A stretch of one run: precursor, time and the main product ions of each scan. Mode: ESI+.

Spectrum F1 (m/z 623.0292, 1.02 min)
strong (>30%): 623.0294 539.9987 516.5040 455.9874 221.1590
medium (5-30%): 558.0145 477.9807 443.1927 309.9528 290.1231

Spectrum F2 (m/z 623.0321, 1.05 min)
strong (>30%): 623.0331 558.0109 540.0125 477.9852 413.9745 313.0787
medium (5-30%): 540.1237 400.3231 395.9483 80.0572

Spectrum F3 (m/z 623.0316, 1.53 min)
strong (>30%): 623.0256 616.3399 558.0168 540.0006 508.0551 477.9850 475.9829 268.9862
medium (5-30%): 417.1623 291.9374

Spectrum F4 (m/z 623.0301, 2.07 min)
strong (>30%): 623.0328 558.0081 495.9854 477.9929 457.9853 455.9839 174.0408
medium (5-30%): 541.0220 364.2546 167.9998

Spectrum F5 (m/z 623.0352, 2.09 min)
strong (>30%): 623.0358 540.0076 477.9861 422.3204 415.9621 393.8273 354.0127 334.9737 318.9019 105.9990

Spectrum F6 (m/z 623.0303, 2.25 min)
strong (>30%): 623.0334 540.0184 511.0251 482.2610 477.9839 413.9673 405.9102 352.9399 310.9754 287.9501

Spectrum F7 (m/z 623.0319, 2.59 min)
strong (>30%): 623.0228 558.1074 540.0158 456.7273 446.5384 443.1216 419.0181 378.9954 287.9503 237.0333

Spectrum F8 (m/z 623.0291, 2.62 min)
strong (>30%): 623.0218 540.0052 478.0019 440.9774 433.4586 393.9808 392.4357 373.9389 351.9584 328.2264

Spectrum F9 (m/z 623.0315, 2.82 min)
strong (>30%): 623.0305 540.0018 441.7335 434.1586 341.2052 334.0211 316.9631 299.1167 274.9456 269.9390

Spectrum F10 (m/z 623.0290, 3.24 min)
strong (>30%): 623.0297 558.0223 540.0113 539.1906 475.9970 455.9954 374.6965 353.0258 293.0931 268.9925

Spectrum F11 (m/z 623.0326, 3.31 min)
strong (>30%): 623.0406 540.0085
medium (5-30%): 568.3961 457.7345 448.9610 397.9165 394.9758 359.1549 292.9231 115.0521

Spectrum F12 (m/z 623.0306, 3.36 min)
strong (>30%): 623.0362 524.6034 492.9972 455.9880 439.1092 395.9796 391.9435 370.9620 268.1227 206.9713

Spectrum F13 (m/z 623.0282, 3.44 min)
strong (>30%): 623.0350 558.0180 540.0085 457.9853 427.4582 399.0989 395.9601 267.1700 248.9807 247.9374

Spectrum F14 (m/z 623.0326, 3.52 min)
strong (>30%): 540.0173 476.0053 449.1566 395.9244 394.8928 391.9697 372.9518 324.4023 314.1135 241.0222

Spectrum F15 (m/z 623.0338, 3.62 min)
strong (>30%): 623.0367 540.0135 528.1974 514.7075 289.0441 279.9317
medium (5-30%): 352.0443 346.1392 223.0163 222.0941

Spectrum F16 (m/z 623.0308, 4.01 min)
strong (>30%): 623.0290 547.6613 540.0031 476.0435 416.4991 413.9837 395.0352 312.8853 271.9512 211.0897

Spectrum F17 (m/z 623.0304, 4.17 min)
strong (>30%): 427.1007 359.9388 356.1662 335.2209 289.9470 271.9838 269.0088 229.0769 135.0043 125.9864

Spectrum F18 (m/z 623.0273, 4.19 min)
strong (>30%): 623.0354 623.0281 540.0040 477.9099 475.9911 465.0482 413.9614 373.9504 159.0935 111.9391

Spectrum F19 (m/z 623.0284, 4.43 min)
strong (>30%): 623.0342 559.0231 558.0137 541.9866 540.0096 477.9946 438.0977 424.0866 380.4205 269.9420

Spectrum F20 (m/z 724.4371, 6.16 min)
strong (>30%): 437.1914
medium (5-30%): 482.0688 439.1995 438.1929
weak (<5%): 631.6472 515.7360 476.2253 378.2950 349.1856 287.2017

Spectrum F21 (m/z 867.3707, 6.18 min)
strong (>30%): 454.1722 453.1658
medium (5-30%): 455.1675
weak (<5%): 535.2974 535.1870 453.1148 421.3362 332.7869 208.0078

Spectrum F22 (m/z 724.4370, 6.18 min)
strong (>30%): 438.1976 437.1930
medium (5-30%): 684.3022 562.2188 450.8370 439.1884 422.2302 268.0381 260.1788 127.1515

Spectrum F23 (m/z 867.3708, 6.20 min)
strong (>30%): 453.1673
medium (5-30%): 604.5364 457.1902 456.1733 455.1675 454.1707 397.0050
weak (<5%): 606.4556 453.2542 265.1691

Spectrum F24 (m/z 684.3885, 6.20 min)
strong (>30%): 272.2004 271.1865 270.1836
medium (5-30%): 484.0437 455.1270 438.1891 437.1859 273.2058 269.9878 125.0644

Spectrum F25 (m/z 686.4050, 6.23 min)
strong (>30%): 272.1990
medium (5-30%): 684.3204 683.3168 385.1340 311.2733 311.1401 292.1818 273.1994 271.1900 270.1841

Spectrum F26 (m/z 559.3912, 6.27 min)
strong (>30%): 288.1941 273.2061 272.2003
medium (5-30%): 289.1969 270.1851 247.9658 235.9514 162.0480 132.0095 104.0293

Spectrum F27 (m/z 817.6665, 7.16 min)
strong (>30%): 184.0730
medium (5-30%): 634.5850 561.5116 536.9354 534.8555 529.1840 483.8770 421.2282 405.1933 400.1793

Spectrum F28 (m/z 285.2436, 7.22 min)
strong (>30%): 186.0541 175.0622
medium (5-30%): 244.1336 202.0851 200.0684 188.0694 176.0694 147.0670 146.0602 128.0463

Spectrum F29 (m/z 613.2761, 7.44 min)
strong (>30%): 335.1252 301.1400
medium (5-30%): 611.3647 533.3021 339.1648 337.1869 337.0950 336.2220 336.1328 333.2002

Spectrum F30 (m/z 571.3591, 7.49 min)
strong (>30%): 301.1431 279.1564 149.0228
medium (5-30%): 303.1421 295.1606 294.2094 293.2058 291.2257 205.0852 150.0275

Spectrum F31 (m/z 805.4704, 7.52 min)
strong (>30%): 528.3214 527.3192
medium (5-30%): 549.3027 529.3221 520.8089 379.1723 357.1880 349.8286 288.0446 184.0710

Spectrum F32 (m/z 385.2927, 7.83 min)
strong (>30%): 385.2929
medium (5-30%): 373.2241 347.2122 341.2071 337.2033 324.3197 257.1384 157.1236 97.0600 79.0501

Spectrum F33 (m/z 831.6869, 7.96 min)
strong (>30%): 184.0728
medium (5-30%): 831.6970 824.2488 689.6380 491.0257 441.2898 350.2557 343.2269 287.1272 265.0230

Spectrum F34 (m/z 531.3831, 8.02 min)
strong (>30%): 531.3861
medium (5-30%): 487.3209 469.2807 455.2122 396.2928 306.3729 164.9276 164.0124 161.1333 152.1752

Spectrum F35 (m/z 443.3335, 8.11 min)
strong (>30%): 443.3324
medium (5-30%): 399.1631 383.2528 377.2333 367.1822 355.2120 306.8534 284.2790 170.9812 107.0866

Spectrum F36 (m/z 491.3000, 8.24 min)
strong (>30%): 491.2975
medium (5-30%): 481.2453 449.2818 369.3528 314.1775 251.0934 207.0432 167.1355 167.0867 102.0942

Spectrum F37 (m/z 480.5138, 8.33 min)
strong (>30%): 480.5125
medium (5-30%): 343.2313 308.2020 307.2257 254.2816 229.1222 184.0756 163.0743 149.0890 133.1057

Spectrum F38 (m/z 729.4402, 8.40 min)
strong (>30%): 729.4371 437.3249
medium (5-30%): 710.8198 583.3742 531.2865 378.3214 377.2673 359.2195 315.1039 184.0743

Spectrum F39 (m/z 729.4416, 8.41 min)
strong (>30%): 729.4380 583.3759 184.0738
medium (5-30%): 503.2425 437.3175 392.3015 378.3287 363.2924 315.1080 213.0758

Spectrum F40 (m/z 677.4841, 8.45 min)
strong (>30%): 677.4779 351.2498
medium (5-30%): 535.4630 379.3551 377.2574 350.2646 337.2000 249.1218 175.1018 131.0701

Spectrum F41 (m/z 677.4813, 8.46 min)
strong (>30%): 677.4811 351.2554
medium (5-30%): 536.5046 378.3344 377.3005 350.2609 349.2717 349.2295 184.0817 167.0401

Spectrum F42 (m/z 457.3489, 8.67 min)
strong (>30%): 457.3492
medium (5-30%): 454.4850 442.9038 391.3222 319.2923 202.2204 123.1140 114.0946 95.0864 81.0706

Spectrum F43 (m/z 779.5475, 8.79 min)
strong (>30%): 779.5476
medium (5-30%): 776.6453 603.5370 451.0022 444.9984 309.2849 268.1524 185.0722 184.0735 177.1120

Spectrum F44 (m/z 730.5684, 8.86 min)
strong (>30%): 184.0717
medium (5-30%): 730.5678 727.4533 713.5577 591.5295 403.2594 389.3036 185.0770 133.0859 125.0006

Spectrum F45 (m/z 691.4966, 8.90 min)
strong (>30%): 691.4934 184.0744
medium (5-30%): 466.2755 391.3304 389.3058 365.1470 353.2061 350.3236 316.2028 220.1847

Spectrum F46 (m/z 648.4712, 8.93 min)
strong (>30%): 648.4705
medium (5-30%): 628.4497 386.3641 375.7904 299.1889 293.2159 268.1393 236.0551 191.0499 133.0897

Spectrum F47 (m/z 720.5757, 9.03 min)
strong (>30%): 184.0740
medium (5-30%): 609.0977 605.5853 577.5131 403.2280 230.1496 185.0749 171.0800 124.9957 86.0973

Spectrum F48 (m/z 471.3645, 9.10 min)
strong (>30%): 471.3665
medium (5-30%): 469.3386 434.3498 307.1878 307.1321 275.1933 163.1558 114.1033 97.0659 97.0250

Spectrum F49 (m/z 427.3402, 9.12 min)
strong (>30%): 427.3389 324.3317
medium (5-30%): 326.3393 311.2911 298.0627 239.0763 152.9881 149.1330 127.1092 124.0841

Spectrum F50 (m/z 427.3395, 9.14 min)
strong (>30%): 427.3384 324.3330
medium (5-30%): 425.3282 325.3293 293.1107 179.1257 167.0610 142.9952 105.0354 82.9428

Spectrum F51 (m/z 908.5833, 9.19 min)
strong (>30%): 576.5072 575.4984
medium (5-30%): 908.5913 742.5513 577.5061 461.0956 311.2575 305.9819 284.0002 211.0721

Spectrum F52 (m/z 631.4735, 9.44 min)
strong (>30%): 631.4671
medium (5-30%): 427.4055 373.2365 321.2529 305.2295 293.0970 283.0537 272.2630 247.0934 215.0738

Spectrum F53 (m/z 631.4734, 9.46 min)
strong (>30%): 631.4715
medium (5-30%): 434.9211 361.3169 355.3312 346.3428 304.2783 255.2235 226.8143 133.0897 115.0585

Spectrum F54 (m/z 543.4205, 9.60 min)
strong (>30%): 543.4164
medium (5-30%): 540.5587 313.1203 301.1305 286.1868 249.0650 223.1376 183.0760 149.1300 137.1327

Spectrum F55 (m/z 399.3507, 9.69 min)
strong (>30%): 397.3224 397.2918 383.3284 296.2942 265.2685 249.2602 184.0720 163.1125 153.0346 126.1115

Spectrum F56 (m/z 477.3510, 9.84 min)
strong (>30%): 475.4148 475.3295 431.3618 256.2651 173.0876 153.0763 119.0585 113.1306 111.1216 111.0492

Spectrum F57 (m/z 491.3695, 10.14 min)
strong (>30%): 489.3882 489.3221 473.1723 468.3377 336.2570 326.2955 242.2836 223.1321 128.1059 121.0951

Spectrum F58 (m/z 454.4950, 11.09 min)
strong (>30%): 454.4949
medium (5-30%): 452.5113 286.3057 258.2740 237.1581 226.2498 219.0057 149.1299 149.0910 101.0640

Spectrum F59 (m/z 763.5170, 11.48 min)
strong (>30%): 184.0720 101.0707
medium (5-30%): 760.5483 619.4877 349.3273 186.0822 185.0776 175.0915 118.8873 102.0703

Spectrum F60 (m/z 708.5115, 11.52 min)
strong (>30%): 664.4547 663.4533 607.3942 552.3298 551.3267 495.2629
medium (5-30%): 665.4637 609.4031 608.3921 496.2638

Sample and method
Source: Pseudomonas aeruginosa
MS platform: maXis
Study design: Pseudomonas aeruginosa strains were grown as cultures with or without bicarbonate, and the agar medium was sampled at positions through its depth and width (3D sectioning) for metabolomics. The design compares several strains (PAO1, PA14, and two cystic fibrosis isolates) with and without bicarbonate, along with medium controls.
Sample: treatment: bicarbonate; strain: PACF09
Dataset: Bicarbonate and Pseudomonas 3D
